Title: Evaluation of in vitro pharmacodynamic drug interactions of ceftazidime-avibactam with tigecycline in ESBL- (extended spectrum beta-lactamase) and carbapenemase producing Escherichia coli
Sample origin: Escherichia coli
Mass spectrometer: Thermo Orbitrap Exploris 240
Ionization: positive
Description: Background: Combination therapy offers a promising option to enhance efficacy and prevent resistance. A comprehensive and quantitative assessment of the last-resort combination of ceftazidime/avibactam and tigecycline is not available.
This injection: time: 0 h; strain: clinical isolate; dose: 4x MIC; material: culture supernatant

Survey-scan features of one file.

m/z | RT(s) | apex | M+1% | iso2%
385.244 | 52 | 9.6e5 | - | -
442.266 | 52 | 8.7e5 | - | -
193.170 | 52 | 8.7e5 | - | -
879.456 | 52 | 7.3e5 | - | -
582.324 | 52 | 7.3e5 | - | -
612.335 | 52 | 6.1e5 | - | -
303.214 | 54 | 1.3e6 | - | -
376.255 | 54 | 9.0e5 | - | -
118.086 | 55 | 4.8e6 | 6 | -
415.255 | 55 | 3.3e6 | 24 | -
411.260 | 55 | 1.7e6 | 24 | -
364.184 | 55 | 1.1e6 | - | -
261.127 | 55 | 1.1e6 | - | -
440.250 | 55 | 9.9e5 | - | -
489.237 | 55 | 9.2e5 | 32 | -
586.287 | 55 | 8.2e5 | 28 | -
380.158 | 55 | 5.7e5 | - | -
403.150 | 55 | 5.2e5 | - | -
736.362 | 55 | 4.9e5 | - | -
332.218 | 55 | 4.3e6 | - | -
191.154 | 55 | 2.9e6 | 13 | -
227.139 | 55 | 2.7e6 | - | -
497.271 | 55 | 2.4e6 | 26 | -
463.289 | 55 | 2.3e6 | 26 | -
374.228 | 55 | 1.5e6 | 25 | -
371.229 | 55 | 1.3e6 | 19 | -
479.263 | 55 | 1.0e6 | 27 | -
354.179 | 55 | 1.0e6 | - | -
291.170 | 55 | 9.3e5 | - | -
527.282 | 55 | 9.2e5 | 24 | -
179.154 | 55 | 6.2e5 | - | -
173.128 | 55 | 6.1e5 | - | -
378.213 | 55 | 5.7e5 | - | -
165.138 | 55 | 5.6e5 | - | -
270.192 | 56 | 2.0e6 | - | -
338.205 | 56 | 1.7e6 | 18 | -
261.123 | 56 | 1.4e6 | - | -
433.242 | 56 | 5.4e5 | - | -
519.254 | 56 | 5.4e5 | - | -
243.170 | 56 | 5.0e5 | - | -
255.170 | 57 | 2.8e6 | 15 | -
479.297 | 57 | 1.9e6 | 26 | -
259.165 | 57 | 1.5e6 | - | -
321.181 | 57 | 1.0e6 | - | -
657.417 | 57 | 5.1e5 | - | -
376.186 | 58 | 2.4e6 | - | -
485.260 | 58 | 1.5e6 | - | -
584.328 | 58 | 1.1e6 | 37 | 53
328.187 | 58 | 5.8e5 | - | -
397.244 | 58 | 5.1e5 | - | -
247.111 | 59 | 1.2e6 | - | -
151.123 | 59 | 1.1e6 | - | -
340.187 | 59 | 1.0e6 | - | -
783.541 | 59 | 9.8e5 | - | -
360.158 | 59 | 9.2e5 | - | -
201.123 | 59 | 8.9e5 | - | -
263.138 | 59 | 8.6e5 | - | -
178.068 | 59 | 6.5e5 | - | -
169.097 | 59 | 5.8e5 | - | -
243.149 | 59 | 5.6e5 | - | -
181.097 | 60 | 3.9e6 | 7 | 45
586.380 | 60 | 3.5e6 | 27 | -
683.469 | 60 | 2.7e6 | 42 | -
471.245 | 60 | 2.1e6 | - | -
768.522 | 60 | 1.5e6 | - | -
754.506 | 60 | 1.2e6 | 46 | -
213.123 | 60 | 1.2e6 | - | -
316.129 | 60 | 9.9e5 | - | -
588.342 | 60 | 9.7e5 | - | -
295.111 | 60 | 8.7e5 | - | -
412.223 | 60 | 8.5e5 | - | -
780.522 | 60 | 7.9e5 | 61 | -
449.273 | 60 | 7.5e5 | - | -
172.097 | 60 | 7.3e5 | - | -
183.113 | 60 | 7.3e5 | - | -
675.464 | 60 | 6.8e5 | - | -
585.433 | 60 | 6.6e5 | - | -
211.108 | 60 | 6.2e5 | - | -
766.506 | 60 | 5.8e5 | 60 | -
414.235 | 60 | 5.4e5 | - | -
669.454 | 61 | 5.8e6 | 38 | -
366.236 | 61 | 5.2e6 | 21 | -
588.432 | 61 | 4.9e6 | 31 | -
510.328 | 61 | 4.5e6 | - | -
382.210 | 61 | 3.4e6 | 17 | -
289.154 | 61 | 3.4e6 | 18 | -
659.470 | 61 | 3.4e6 | 40 | 8
326.207 | 61 | 3.1e6 | - | -
199.180 | 61 | 2.7e6 | - | -
489.274 | 61 | 2.7e6 | 24 | -
330.238 | 61 | 2.4e6 | 20 | -
394.233 | 61 | 2.4e6 | 22 | -
360.213 | 61 | 2.4e6 | 15 | -
318.202 | 61 | 2.1e6 | 19 | -
709.483 | 61 | 1.8e6 | 38 | -
414.279 | 61 | 1.7e6 | - | -
364.220 | 61 | 1.5e6 | 17 | -
120.081 | 61 | 1.4e6 | - | -
185.165 | 61 | 1.4e6 | - | -
505.302 | 61 | 1.2e6 | 28 | -
